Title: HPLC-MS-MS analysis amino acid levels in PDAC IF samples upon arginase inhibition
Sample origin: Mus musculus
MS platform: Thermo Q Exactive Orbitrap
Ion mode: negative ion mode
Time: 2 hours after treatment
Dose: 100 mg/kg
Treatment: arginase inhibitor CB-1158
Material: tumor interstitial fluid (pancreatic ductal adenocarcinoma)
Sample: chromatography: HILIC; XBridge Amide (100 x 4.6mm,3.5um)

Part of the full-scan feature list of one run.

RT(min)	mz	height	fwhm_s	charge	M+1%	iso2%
8.17	240.9534	6.6e4	7	-	-	-
8.17	146.9824	6.0e4	27	-	-	-
8.17	187.0611	5.7e4	13	-	-	-
8.17	180.0376	4.4e4	16	-	-	-
8.17	276.0575	4.1e4	11	-	-	-
8.17	140.9718	3.3e4	23	-	-	-
8.19	187.1091	1.2e5	10	-	-	-
8.19	126.0309	8.0e4	39	-	-	-
8.19	125.9002	6.3e4	16	-	-	-
8.19	173.0457	6.2e4	26	-	-	-
8.19	234.0256	4.5e4	9	-	-	-
8.22	132.9465	3.2e5	23	-	-	-
8.22	120.0125	2.2e5	16	-	-	-
8.22	89.0155	2.0e5	10	-	-	-
8.22	218.0670	1.3e5	9	-	-	-
8.22	178.0757	7.3e4	9	-	-	-
8.22	152.9863	6.6e4	9	-	-	-
8.24	89.0216	6.6e5	12	-	-	-
8.24	89.0477	2.5e5	25	-	-	-
8.24	156.0014	1.1e5	52	-	-	-
8.24	134.9436	1.1e5	24	-	-	-
8.24	130.9573	9.0e4	29	-	-	-
8.24	60.0196	6.7e4	22	-	-	-
8.24	192.9587	4.3e4	16	-	-	-
8.24	140.0354	4.2e4	22	-	-	-
8.24	299.0061	4.1e4	10	-	-	-
8.27	116.9726	6.9e5	23	-	-	-
8.27	92.0345	2.0e5	6	-	-	-
8.27	118.9695	1.9e5	26	-	-	-
8.27	223.0200	1.9e5	17	-	-	-
8.27	295.0673	1.7e5	9	-	-	-
8.27	160.9115	1.7e5	42	-	-	-
8.27	172.9581	1.6e5	28	-	-	-
8.27	108.9019	1.0e5	13	-	-	-
8.27	180.0878	7.0e4	40	-	-	-
8.27	195.0401	6.5e4	10	-	-	-
8.27	110.8990	5.2e4	30	-	-	-
8.27	100.0038	4.2e4	20	-	-	-
8.27	228.0092	3.2e4	9	-	-	-
8.29	96.9696	3.5e5	13	-	-	-
8.29	83.0254	3.3e5	86	-	-	-
8.29	92.9281	1.9e5	12	-	-	-
8.29	124.0195	1.5e5	19	-	-	-
8.29	288.0759	1.4e5	10	-	-	-
8.29	135.9711	1.4e5	13	-	-	-
8.29	208.9346	1.3e5	15	-	-	-
8.29	94.9250	1.2e5	17	-	-	-
8.29	98.9667	1.1e5	12	-	-	-
8.29	223.9968	1.0e5	25	-	-	-
8.29	89.0141	1.0e5	9	-	-	-
8.29	375.1148	9.3e4	7	-	-	-
8.29	197.0067	9.2e4	6	-	-	-
8.29	105.0457	9.0e4	19	-	-	-
8.29	88.6350	8.8e4	22	-	-	-
8.29	136.9913	7.1e4	59	-	-	-
8.29	95.0251	6.1e4	33	-	-	-
8.29	200.0565	6.1e4	9	-	-	-
8.29	250.9820	5.8e4	10	-	-	-
8.29	212.9808	5.6e4	7	-	-	-
8.29	210.9316	5.0e4	9	-	-	-
8.29	119.9470	4.6e4	20	-	-	-
8.29	146.0540	4.3e4	13	-	-	-
8.29	225.9941	4.1e4	17	-	-	-
8.29	200.0202	4.1e4	12	-	-	-
8.29	156.0293	3.1e4	13	-	-	-
8.29	159.9923	2.3e4	7	-	-	-
8.31	208.9859	4.8e5	13	1	7	37
8.31	142.9986	4.7e5	22	-	-	-
8.31	89.0015	2.3e5	9	-	-	-
8.31	158.9119	1.6e5	42	-	-	-
8.31	126.9051	1.5e5	10	-	-	-
8.31	89.0346	1.2e5	15	-	-	-
8.31	125.9000	1.0e5	19	-	-	-
8.31	254.0152	6.4e4	13	-	-	-
8.31	245.1141	5.7e4	7	-	-	-
8.31	132.9544	3.3e4	12	-	-	-
8.34	188.0565	6.1e5	10	1	7	-
8.34	132.8679	1.9e5	14	-	-	-
8.34	318.0767	9.6e4	10	-	-	-
8.34	149.9945	8.8e4	63	-	-	-
8.34	88.8509	7.3e4	27	-	-	-
8.34	136.8632	6.2e4	27	-	-	-
8.34	127.9989	5.8e4	19	-	-	-
8.34	190.0166	5.2e4	16	-	-	-
8.34	268.1039	3.7e4	7	-	-	-
8.34	387.0789	3.1e4	6	-	-	-
8.36	89.0220	5.5e5	51	-	-	-
8.36	160.0616	5.5e5	14	1	8	-
8.36	297.0829	2.7e5	9	-	-	-
8.36	173.0931	2.7e5	13	-	-	-
8.36	308.0988	2.3e5	12	-	-	-
8.36	88.9951	2.0e5	32	-	-	-
8.36	257.0433	1.6e5	17	-	-	-
8.36	89.0146	1.5e5	6	-	-	-
8.36	207.0147	1.1e5	12	-	-	-
8.36	94.9806	8.3e4	36	-	-	-
8.36	190.0247	8.2e4	11	-	-	-
8.36	105.0458	8.1e4	46	-	-	-
8.36	112.9225	6.1e4	45	-	-	-
8.36	116.9345	4.2e4	13	-	-	-
